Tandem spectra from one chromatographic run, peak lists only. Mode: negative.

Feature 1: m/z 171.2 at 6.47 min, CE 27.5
171.0 100
127.1 31
153.1 16
126.4 8
125.0 8
152.0 6
143.0 4
139.2 3
59.0 3
78.9 3

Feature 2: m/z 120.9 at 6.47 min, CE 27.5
120.9 100
76.9 3
93.1 1

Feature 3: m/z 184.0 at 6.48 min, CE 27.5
165.0 100
139.1 80
88.9 37
140.3 19
141.1 17
166.1 16
167.0 13
153.0 13
56.9 10
97.0 9

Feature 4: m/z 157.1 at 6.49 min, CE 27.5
157.1 100
139.0 8
113.0 6
127.1 1
114.1 1
99.0 1
85.0 1
95.1 1
128.9 1

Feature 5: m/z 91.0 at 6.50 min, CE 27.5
90.9 100
58.9 8
70.9 8
89.1 2

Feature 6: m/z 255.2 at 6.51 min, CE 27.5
236.8 100
255.1 18
237.9 8
246.0 7
211.0 6

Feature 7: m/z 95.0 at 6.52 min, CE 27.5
94.9 100
94.1 4

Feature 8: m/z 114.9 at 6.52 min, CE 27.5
115.0 100
97.1 1
71.0 1

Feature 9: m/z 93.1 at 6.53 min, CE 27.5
93.0 100

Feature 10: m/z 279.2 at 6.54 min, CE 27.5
234.9 100
261.0 81
278.9 36
270.0 29
256.8 29
269.1 22
257.9 20
260.0 19
270.9 16
235.6 12

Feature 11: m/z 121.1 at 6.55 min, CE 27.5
120.9 100
77.0 4

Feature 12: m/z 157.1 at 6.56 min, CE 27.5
157.1 100
113.1 7
138.9 4
127.9 2
111.2 1
112.0 1
129.0 1
99.0 1

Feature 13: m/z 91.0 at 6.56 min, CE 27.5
91.0 100
70.9 5
58.9 4

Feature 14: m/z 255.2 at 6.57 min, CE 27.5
236.9 100
255.2 27
236.0 10
246.9 7
238.0 7
245.9 6

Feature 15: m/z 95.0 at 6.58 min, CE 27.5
94.9 100

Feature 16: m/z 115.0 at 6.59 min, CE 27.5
114.9 100
97.0 2
71.0 1
59.1 1

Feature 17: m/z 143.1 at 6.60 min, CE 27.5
143.0 100
98.9 3
125.1 3
101.0 1
99.9 1
113.0 1

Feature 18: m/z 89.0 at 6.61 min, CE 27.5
88.9 100
87.9 4

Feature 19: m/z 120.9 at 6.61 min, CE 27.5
120.9 100
77.0 5

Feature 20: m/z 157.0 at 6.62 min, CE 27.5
157.1 100
113.0 7
139.0 7
101.0 2
129.0 1
95.0 1
128.1 1
112.0 1
99.0 1

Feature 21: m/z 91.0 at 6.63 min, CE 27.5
90.9 100
70.9 9
59.0 8
88.9 3

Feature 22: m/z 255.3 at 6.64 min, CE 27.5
236.9 100
255.1 29
210.9 12
246.1 10
238.0 7

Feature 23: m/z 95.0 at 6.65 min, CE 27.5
94.9 100
94.1 6

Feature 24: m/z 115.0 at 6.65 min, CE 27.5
115.0 100
97.0 1
70.9 1
59.1 1

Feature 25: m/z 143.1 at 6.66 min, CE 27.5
143.0 100
99.0 5
124.9 5
100.0 2
98.0 2
124.2 2
97.0 1

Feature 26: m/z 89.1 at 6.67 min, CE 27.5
88.9 100
87.9 7

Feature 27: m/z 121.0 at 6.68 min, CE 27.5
120.9 100
77.0 4

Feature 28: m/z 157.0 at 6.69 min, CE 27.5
157.0 100
139.0 4
113.1 3
112.0 2
100.9 2
95.1 1
142.0 1
138.0 1

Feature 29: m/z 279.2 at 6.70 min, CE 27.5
260.9 100
278.9 60
269.6 48
234.9 41
247.0 20
179.1 18
233.2 16
191.2 14
257.0 13
97.1 10

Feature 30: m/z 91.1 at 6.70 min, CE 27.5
90.9 100
70.9 3
88.9 3
59.0 3

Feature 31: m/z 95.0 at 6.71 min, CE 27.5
95.0 100
94.3 10

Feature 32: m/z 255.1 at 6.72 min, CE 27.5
236.9 100
254.9 32
245.9 17
235.9 14
211.1 6
193.3 5

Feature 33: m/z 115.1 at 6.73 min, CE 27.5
114.9 100
70.9 1
97.0 1

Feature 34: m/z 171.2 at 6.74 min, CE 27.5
171.0 100
127.0 35
153.0 25
139.0 9
126.0 8
125.0 5
141.9 4
128.1 4
154.0 4
135.9 3

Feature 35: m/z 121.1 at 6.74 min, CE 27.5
121.0 100
76.9 5
92.0 1

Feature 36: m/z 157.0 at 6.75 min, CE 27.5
157.1 100
138.9 6
113.0 5
95.2 1
129.9 1
129.0 1
113.9 1

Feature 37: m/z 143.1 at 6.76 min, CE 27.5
143.0 100
125.0 7
99.0 6
112.9 2
83.0 1
101.9 1
99.9 1

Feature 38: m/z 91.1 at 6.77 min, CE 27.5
90.9 100
59.0 8
70.9 7
88.8 3

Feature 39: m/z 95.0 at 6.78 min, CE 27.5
94.9 100
93.9 7

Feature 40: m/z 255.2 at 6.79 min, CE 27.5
237.0 100
254.9 16
245.8 14
237.8 9
226.9 8
236.2 7
211.1 6
223.3 4

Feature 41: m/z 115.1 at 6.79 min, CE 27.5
115.0 100
97.0 1
71.0 1

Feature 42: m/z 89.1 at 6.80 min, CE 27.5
88.9 100
87.9 6

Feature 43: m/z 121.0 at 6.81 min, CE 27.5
120.9 100
76.9 2
92.9 1

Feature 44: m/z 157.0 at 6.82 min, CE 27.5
157.0 100
113.0 8
139.0 6
112.0 2
110.9 1
101.0 1
85.0 1
129.0 1
59.0 1
98.9 1

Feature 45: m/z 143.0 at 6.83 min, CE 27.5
143.0 100
99.1 4
124.9 2
97.0 2
114.0 1
115.1 1

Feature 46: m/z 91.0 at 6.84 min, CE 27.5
91.0 100
71.0 7
59.0 4
89.0 3

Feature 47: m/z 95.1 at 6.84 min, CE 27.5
94.9 100
51.1 1
77.0 1

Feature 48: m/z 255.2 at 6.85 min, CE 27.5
237.0 100
255.0 57
236.0 27
246.6 13
211.0 11
237.9 11
209.3 6
120.1 4
184.5 4
245.0 4

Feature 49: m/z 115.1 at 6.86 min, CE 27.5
115.0 100
71.0 2
97.0 2
59.0 1

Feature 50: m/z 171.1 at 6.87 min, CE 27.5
171.1 100
127.1 36
152.9 12
143.1 6
125.5 4
124.1 4
99.0 4
128.0 3
126.1 3
109.2 2

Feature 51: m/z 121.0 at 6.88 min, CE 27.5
120.9 100
77.0 5
92.1 1

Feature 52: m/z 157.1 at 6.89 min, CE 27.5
157.0 100
113.1 6
139.1 3
95.0 1
97.1 1
128.0 1

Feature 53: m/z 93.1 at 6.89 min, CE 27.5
92.9 100

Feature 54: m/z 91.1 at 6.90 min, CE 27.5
90.9 100
71.0 6
59.0 4
88.9 2

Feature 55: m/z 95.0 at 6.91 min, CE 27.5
94.9 100
94.2 11

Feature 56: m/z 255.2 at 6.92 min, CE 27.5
236.8 100
255.1 22
211.0 14
209.9 14
238.1 13
245.6 10
208.0 8

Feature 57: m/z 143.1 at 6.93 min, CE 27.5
143.1 100
124.9 3
98.9 3
113.0 2
114.9 1

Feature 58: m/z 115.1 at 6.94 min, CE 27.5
115.0 100
70.9 2
97.0 2

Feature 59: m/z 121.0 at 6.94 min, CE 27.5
120.9 100
76.9 3

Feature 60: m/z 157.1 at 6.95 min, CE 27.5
157.0 100
112.9 6
139.0 5
111.0 2
138.0 1
114.1 1
127.3 1
117.0 1
128.0 1
98.9 1

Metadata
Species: Rattus norvegicus
Mass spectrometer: Thermo Q Exactive Orbitrap
Preparation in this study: Brain hemisphere flash frozen in liquid nitrogen; reversed phase ACE Excel 2 C18-PFP column (100 x 2.1 mm, 2 um); Thermo Q Exactive Orbitrap, positive and negative modes.
Study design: Study of cerebral metabolite pools in rat brain after acute cocaine injection and after withdrawal following repeated cocaine, compared with controls.
Method: negative mode, reversed phase C18-PFP
Material: brain tissue
Sample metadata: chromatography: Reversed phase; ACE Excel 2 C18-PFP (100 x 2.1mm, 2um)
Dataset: Cocaine administration and withdrawal
